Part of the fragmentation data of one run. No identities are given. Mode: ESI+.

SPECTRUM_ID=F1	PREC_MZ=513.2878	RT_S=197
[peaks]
70.067 109
72.082 68
120.082 124
171.150 296
195.113 70
199.145 93
217.134 129
227.104 66
245.115 999
246.118 129
342.182 256
343.186 60
358.213 84
427.271 136
455.266 301
456.269 92
472.292 145
486.271 64
END

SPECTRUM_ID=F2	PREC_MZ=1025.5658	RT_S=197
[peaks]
245.116 60
342.182 91
355.161 40
373.173 49
455.266 127
555.329 42
583.323 355
584.326 133
653.402 84
654.405 43
682.392 68
781.460 409
782.463 199
783.468 43
827.429 999
828.432 480
829.435 127
1025.566 466
END

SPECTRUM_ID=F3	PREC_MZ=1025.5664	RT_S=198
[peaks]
245.116 66
342.182 108
355.162 50
455.267 160
555.333 49
583.323 441
584.326 174
653.401 79
654.401 52
682.392 141
683.397 54
781.461 410
782.461 189
783.467 50
827.430 999
828.432 511
829.433 147
1025.566 593
END

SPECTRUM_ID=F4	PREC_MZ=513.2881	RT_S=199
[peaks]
70.067 109
72.083 50
120.082 144
171.150 328
195.113 80
199.145 84
217.135 106
227.103 80
245.115 999
246.119 116
342.181 259
358.214 78
427.271 170
455.265 334
456.269 76
472.290 133
473.300 50
486.269 75
END

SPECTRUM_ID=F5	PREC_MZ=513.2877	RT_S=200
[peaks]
70.067 171
72.082 82
120.081 142
171.150 358
195.114 75
199.145 104
217.134 139
227.103 92
229.155 81
245.115 999
246.118 115
342.180 279
343.186 74
358.213 105
427.273 134
455.267 274
456.270 68
472.294 135
END

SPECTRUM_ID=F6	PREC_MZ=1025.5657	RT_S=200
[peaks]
245.118 48
342.180 117
355.164 48
373.172 49
455.264 107
472.291 54
583.321 322
584.326 145
653.401 119
682.391 151
683.392 61
781.460 410
782.465 205
783.472 53
827.431 999
828.431 509
829.437 121
1025.565 525
END

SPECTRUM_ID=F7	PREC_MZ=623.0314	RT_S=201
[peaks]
217.134 36
229.155 48
245.130 54
289.943 53
331.955 74
351.961 54
353.953 36
393.972 161
413.976 87
415.973 109
455.986 138
457.985 61
475.994 148
477.989 308
540.006 780
541.007 91
558.018 260
623.032 999
END

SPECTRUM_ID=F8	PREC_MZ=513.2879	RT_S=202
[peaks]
70.068 74
120.083 85
167.118 56
171.151 192
195.116 67
199.143 71
217.133 90
227.104 68
229.156 63
245.115 999
246.118 135
342.182 227
343.187 61
358.216 103
427.272 153
455.265 235
456.268 59
472.296 103
END

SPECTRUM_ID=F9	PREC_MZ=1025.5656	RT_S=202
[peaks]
217.134 51
244.129 55
245.117 105
342.178 116
373.173 65
455.267 164
472.290 66
583.323 350
584.328 125
624.243 79
653.406 89
682.391 104
781.461 377
782.464 139
827.429 999
828.436 386
829.438 115
1025.567 495
END

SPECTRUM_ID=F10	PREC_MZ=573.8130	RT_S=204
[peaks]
70.067 153
72.082 62
171.150 420
195.114 66
199.146 199
217.133 82
227.102 64
245.128 48
344.182 101
425.210 124
425.715 45
426.218 320
426.721 176
427.221 47
455.267 44
474.745 999
475.246 621
475.747 186
END

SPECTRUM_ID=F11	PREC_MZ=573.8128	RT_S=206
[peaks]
70.067 155
72.083 65
171.149 353
195.113 174
199.145 187
211.144 89
217.133 106
229.156 129
230.115 156
245.124 79
326.206 72
425.213 90
426.223 267
426.719 137
455.267 65
474.747 999
475.247 509
475.751 125
END

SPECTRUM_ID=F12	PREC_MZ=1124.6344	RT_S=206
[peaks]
342.182 70
344.181 112
454.229 49
455.266 118
472.240 105
472.293 49
583.324 413
584.325 154
585.329 51
653.402 91
682.395 62
781.461 497
782.463 241
783.466 64
926.498 999
927.498 509
928.505 168
1124.637 484
END

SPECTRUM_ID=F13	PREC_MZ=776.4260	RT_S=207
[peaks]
197.128 62
230.114 144
245.114 999
246.117 133
296.196 99
331.160 131
342.182 59
395.267 76
397.244 62
455.265 87
583.323 311
584.327 143
626.353 108
627.357 59
707.408 125
708.404 63
725.419 235
726.422 110
END

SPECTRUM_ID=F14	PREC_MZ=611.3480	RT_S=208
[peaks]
70.067 85
86.098 48
120.082 48
169.134 65
197.129 143
201.124 65
217.134 43
245.114 999
246.117 100
287.152 48
295.190 46
296.197 179
342.180 101
395.266 88
455.268 112
492.316 63
583.323 186
584.325 62
END

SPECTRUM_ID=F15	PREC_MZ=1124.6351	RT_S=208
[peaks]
230.114 55
342.181 73
344.183 130
455.215 50
455.267 153
472.241 139
555.338 64
583.323 396
584.325 144
594.321 61
653.401 96
682.392 95
781.462 489
782.463 249
926.499 999
927.499 617
928.501 235
1124.635 570
END

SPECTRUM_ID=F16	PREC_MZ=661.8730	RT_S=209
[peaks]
70.067 83
169.135 90
183.152 118
197.130 72
199.109 60
229.157 206
244.129 112
245.115 999
246.116 114
298.180 118
326.207 66
342.185 84
356.149 72
397.248 206
455.267 127
496.311 124
583.324 226
584.328 61
END

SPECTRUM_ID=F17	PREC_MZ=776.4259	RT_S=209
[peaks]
70.067 146
155.082 126
215.141 158
229.153 288
230.115 465
244.133 182
245.114 999
296.200 161
355.162 128
395.268 189
455.266 123
530.298 293
583.326 396
584.320 160
626.355 169
707.405 151
725.424 227
774.424 235
END

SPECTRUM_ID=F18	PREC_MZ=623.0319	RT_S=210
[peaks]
125.992 41
229.155 82
269.936 39
289.943 50
331.957 100
351.959 69
353.957 52
393.970 155
413.978 119
415.974 102
455.987 167
457.985 60
475.994 172
477.990 324
540.005 809
541.010 91
558.017 262
623.032 999
END

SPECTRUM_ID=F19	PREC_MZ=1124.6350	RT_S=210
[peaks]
342.185 117
344.186 108
427.273 59
454.233 68
455.266 175
472.245 60
583.320 393
584.322 133
653.400 93
654.404 66
781.459 444
782.461 213
783.472 74
827.423 66
926.497 999
927.498 498
928.502 211
1124.633 540
END

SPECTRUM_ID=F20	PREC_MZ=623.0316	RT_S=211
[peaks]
212.103 40
229.156 94
289.944 60
331.954 71
351.960 78
393.971 168
395.965 38
413.977 109
415.972 93
455.988 132
457.985 43
475.994 194
477.989 330
540.006 839
541.008 95
558.017 283
623.032 999
END

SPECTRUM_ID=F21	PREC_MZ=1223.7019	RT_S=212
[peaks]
342.186 169
344.184 154
455.266 182
472.240 190
583.324 599
584.326 174
639.387 109
682.389 100
752.469 208
753.469 146
781.462 102
828.426 144
880.531 460
881.528 358
926.495 999
927.499 525
928.505 142
1223.700 620
END

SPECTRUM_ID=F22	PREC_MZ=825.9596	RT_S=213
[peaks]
199.108 107
227.103 353
229.120 112
230.115 216
244.130 218
245.115 125
296.198 203
331.161 144
344.183 999
345.187 157
395.264 150
583.325 513
584.327 185
626.352 189
707.411 221
708.410 125
725.419 531
726.424 192
END

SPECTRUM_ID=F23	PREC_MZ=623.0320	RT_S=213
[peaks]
287.949 40
289.944 52
331.953 74
351.959 56
353.956 43
393.971 174
395.967 41
413.980 128
415.972 105
455.987 158
457.984 49
475.994 156
477.990 268
478.987 38
540.006 847
541.010 88
558.017 301
623.032 999
END

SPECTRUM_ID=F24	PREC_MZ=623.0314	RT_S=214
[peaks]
287.948 37
289.944 52
329.960 37
331.956 105
351.960 73
393.971 196
413.977 121
415.972 107
455.988 155
457.983 51
475.992 209
477.990 361
478.985 38
540.005 885
541.008 90
558.017 246
559.020 40
623.032 999
END

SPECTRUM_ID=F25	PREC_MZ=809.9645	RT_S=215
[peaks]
197.127 29
200.138 48
215.139 24
229.154 39
230.119 22
244.129 27
245.116 27
263.140 299
264.140 46
308.199 27
360.192 999
361.197 226
362.194 23
459.263 36
496.327 24
537.302 23
638.353 40
END

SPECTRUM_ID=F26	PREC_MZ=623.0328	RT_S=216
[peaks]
289.946 49
331.955 85
351.959 80
393.971 166
413.977 122
415.974 102
455.986 134
457.984 38
475.993 162
477.989 281
540.005 836
541.008 100
558.016 245
623.032 999
END

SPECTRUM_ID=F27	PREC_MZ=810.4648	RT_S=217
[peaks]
169.135 37
197.128 44
200.139 53
215.146 23
228.134 38
229.154 72
230.117 33
245.119 50
263.140 213
264.143 28
308.195 44
360.193 999
361.196 317
362.195 36
459.254 36
460.261 27
583.322 32
638.353 44
END

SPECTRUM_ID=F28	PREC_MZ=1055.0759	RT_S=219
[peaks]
200.136 97
228.135 90
230.116 138
245.114 999
308.200 161
455.263 244
583.323 327
584.329 137
818.974 106
819.458 99
827.426 405
828.433 193
829.438 134
849.412 119
941.020 365
941.513 477
942.019 324
1055.077 174
END

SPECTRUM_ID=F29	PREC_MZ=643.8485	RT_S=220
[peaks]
86.097 92
120.083 107
199.110 364
227.103 637
229.117 200
229.156 99
241.154 94
245.126 169
247.131 98
342.181 334
344.183 999
345.184 260
427.270 124
455.266 363
456.265 119
472.291 131
583.323 749
584.326 334
END

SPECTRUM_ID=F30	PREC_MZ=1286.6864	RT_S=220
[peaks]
342.183 236
344.182 224
455.262 282
472.242 217
583.324 999
584.327 333
585.329 114
666.353 103
779.434 106
781.459 205
823.482 143
907.494 218
908.495 109
926.496 921
927.499 492
928.504 225
1124.639 153
1286.686 155
END

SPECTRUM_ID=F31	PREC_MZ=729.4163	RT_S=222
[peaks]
70.068 113
183.115 120
199.110 195
200.141 770
227.104 611
228.134 265
229.118 122
296.194 115
342.181 192
344.183 999
345.187 183
368.203 121
455.267 355
472.291 201
537.305 124
583.325 895
584.329 279
638.355 210
END

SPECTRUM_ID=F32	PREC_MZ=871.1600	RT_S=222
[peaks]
199.109 101
227.104 283
229.117 75
245.115 146
247.129 70
326.172 74
340.162 117
342.180 120
344.182 999
345.183 117
453.238 103
455.262 121
583.323 457
584.327 122
635.348 116
636.334 77
638.350 106
653.359 352
END

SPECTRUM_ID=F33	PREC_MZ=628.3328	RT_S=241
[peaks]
70.067 59
116.071 120
183.150 716
184.154 97
188.047 84
206.057 335
211.144 598
212.147 60
229.156 89
273.135 999
274.138 160
301.130 642
302.135 133
326.208 210
327.208 41
398.183 216
399.183 38
511.270 33
END

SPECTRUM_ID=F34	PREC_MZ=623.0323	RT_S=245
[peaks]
289.947 46
331.954 113
333.948 44
351.960 64
373.967 46
393.970 215
413.976 147
415.973 120
455.987 170
457.982 49
475.993 204
477.989 330
478.989 44
540.007 922
541.010 101
558.015 305
559.018 43
623.032 999
END

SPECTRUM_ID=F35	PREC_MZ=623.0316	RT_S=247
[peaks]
287.947 52
289.944 41
329.957 53
331.954 118
351.961 88
393.971 170
413.976 127
415.974 107
455.988 181
457.982 62
475.993 197
477.990 352
478.990 43
540.006 882
541.009 102
558.017 307
559.018 41
623.031 999
END

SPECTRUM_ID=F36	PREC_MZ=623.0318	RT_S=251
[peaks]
289.943 37
291.940 37
331.954 91
351.963 70
353.956 36
393.971 171
395.964 38
413.975 105
415.972 80
455.987 147
457.982 48
475.993 150
477.989 257
540.006 735
541.009 97
558.016 234
559.016 35
623.032 999
END

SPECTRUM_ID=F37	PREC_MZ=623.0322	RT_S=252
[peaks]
269.937 36
289.943 49
290.929 47
331.953 70
351.964 52
353.957 45
373.960 37
393.970 182
413.977 106
415.974 80
455.987 146
457.985 40
475.993 166
477.989 276
540.006 781
541.006 88
558.016 272
623.032 999
END

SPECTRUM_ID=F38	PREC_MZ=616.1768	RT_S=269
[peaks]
269.931 11
498.150 20
543.154 15
555.161 24
557.164 271
558.013 18
558.166 111
559.164 25
614.182 86
616.178 999
END

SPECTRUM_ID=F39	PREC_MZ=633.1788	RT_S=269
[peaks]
573.170 99
588.187 166
603.675 84
604.172 119
619.168 64
630.172 81
633.174 999
END

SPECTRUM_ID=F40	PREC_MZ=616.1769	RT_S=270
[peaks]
498.149 24
499.152 9
555.166 25
556.170 9
557.163 374
558.167 138
559.170 27
614.181 65
616.177 999
END

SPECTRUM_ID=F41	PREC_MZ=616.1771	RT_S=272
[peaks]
498.149 26
499.151 10
555.166 21
556.172 11
557.163 415
558.166 148
559.170 30
614.181 67
616.177 999
END

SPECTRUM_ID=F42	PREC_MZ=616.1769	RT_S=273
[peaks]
498.151 23
543.146 9
555.169 24
556.168 11
557.163 422
558.167 148
559.170 29
614.182 62
616.177 999
END

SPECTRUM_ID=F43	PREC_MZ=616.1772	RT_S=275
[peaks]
498.152 29
499.156 10
543.150 9
555.168 26
556.171 11
557.164 432
558.167 159
559.168 32
572.152 11
614.180 70
616.177 999
END

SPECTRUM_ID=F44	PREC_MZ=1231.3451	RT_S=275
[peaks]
498.150 34
499.150 48
561.156 33
569.169 55
571.182 225
572.185 52
573.182 35
597.153 30
613.163 67
614.166 42
615.172 999
616.171 454
617.177 181
618.184 42
1231.338 385
END

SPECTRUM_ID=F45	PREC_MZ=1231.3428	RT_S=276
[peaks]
569.173 65
570.181 32
571.179 259
572.185 97
585.151 39
597.157 49
613.177 82
614.150 41
614.185 38
615.168 999
616.169 543
617.177 161
1229.332 57
1231.337 193
END

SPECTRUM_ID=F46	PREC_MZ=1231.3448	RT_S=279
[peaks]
498.157 68
569.163 60
571.181 193
572.177 82
613.164 120
614.184 104
615.167 999
616.173 794
617.173 197
618.173 55
1213.360 60
1229.337 84
1231.348 310
END

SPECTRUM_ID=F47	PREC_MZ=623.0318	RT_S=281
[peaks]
289.945 72
291.939 45
331.953 107
351.959 87
373.964 47
391.975 41
393.971 199
395.968 41
413.977 111
415.974 127
455.988 170
457.985 71
475.994 209
477.990 335
540.006 909
541.008 110
558.017 315
623.032 999
END

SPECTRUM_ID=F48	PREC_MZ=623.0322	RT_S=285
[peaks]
287.947 40
289.944 56
331.954 97
351.962 76
352.943 40
393.971 170
395.968 41
413.978 121
415.973 89
455.989 176
457.985 43
475.994 182
477.990 298
478.987 36
540.006 838
541.007 110
558.016 257
623.032 999
END

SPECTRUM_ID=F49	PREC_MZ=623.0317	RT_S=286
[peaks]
125.993 44
289.944 55
331.956 99
351.959 77
353.956 38
373.963 44
393.972 193
413.978 92
415.973 113
455.986 171
457.984 53
475.994 195
477.989 298
478.989 46
540.006 897
541.010 106
558.016 316
623.032 999
END

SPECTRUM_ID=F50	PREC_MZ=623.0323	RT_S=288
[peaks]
289.942 65
290.927 46
291.938 40
331.955 88
351.961 67
353.958 50
393.970 158
413.976 121
415.973 109
455.987 145
457.982 60
475.993 188
477.990 310
540.006 822
541.007 92
558.017 293
559.019 47
623.032 999
END

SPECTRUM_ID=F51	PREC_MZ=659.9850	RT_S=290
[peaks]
521.459 114
522.467 45
557.160 83
558.164 90
615.170 41
616.179 999
617.178 488
618.182 53
END

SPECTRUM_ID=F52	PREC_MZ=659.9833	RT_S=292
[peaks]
521.458 103
522.478 59
557.164 141
559.133 50
616.176 999
617.182 651
618.179 82
END

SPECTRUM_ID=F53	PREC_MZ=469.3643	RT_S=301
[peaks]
82.067 25
142.087 161
241.155 205
310.274 999
311.278 271
469.366 161
END

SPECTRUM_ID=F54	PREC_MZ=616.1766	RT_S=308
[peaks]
540.005 26
555.170 35
557.163 430
558.166 163
572.146 64
614.176 110
616.175 999
END

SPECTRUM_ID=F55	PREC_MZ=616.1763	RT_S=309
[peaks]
477.996 21
498.150 31
540.009 52
557.164 383
558.166 147
559.173 51
572.147 26
573.152 27
614.177 93
616.177 999
END

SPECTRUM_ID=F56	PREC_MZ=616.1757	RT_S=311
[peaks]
477.987 25
540.005 73
555.168 28
557.164 421
558.166 142
559.173 36
572.149 49
614.176 55
616.177 999
END

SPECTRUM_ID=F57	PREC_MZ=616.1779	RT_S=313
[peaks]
209.081 33
353.952 24
540.008 45
556.169 36
557.166 331
558.167 94
572.151 44
614.179 73
616.177 999
END

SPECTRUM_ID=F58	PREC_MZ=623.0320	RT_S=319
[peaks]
289.944 49
290.928 40
291.940 44
331.953 94
351.961 56
353.955 50
393.972 224
395.969 40
413.977 123
415.973 115
455.986 165
457.983 50
475.993 220
477.989 347
540.006 861
541.006 101
558.018 279
623.031 999
END

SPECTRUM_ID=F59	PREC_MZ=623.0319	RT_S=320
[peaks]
245.937 43
287.948 44
289.944 73
291.939 50
331.954 100
351.961 51
393.971 182
413.976 144
415.972 131
455.986 154
457.984 61
475.993 252
477.988 363
478.986 43
540.006 936
541.007 113
558.017 292
623.032 999
END

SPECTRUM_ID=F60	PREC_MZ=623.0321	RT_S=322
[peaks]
125.991 35
289.944 51
331.954 87
351.961 66
353.954 48
393.970 166
395.967 36
413.978 106
415.972 98
455.989 157
457.986 53
475.994 177
477.989 299
478.989 37
540.006 825
541.009 79
558.016 250
623.031 999
END

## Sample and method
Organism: Escherichia coli
Mass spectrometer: impact HD
Run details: strain: BL21; extract: methanol-water (4:1)
Study: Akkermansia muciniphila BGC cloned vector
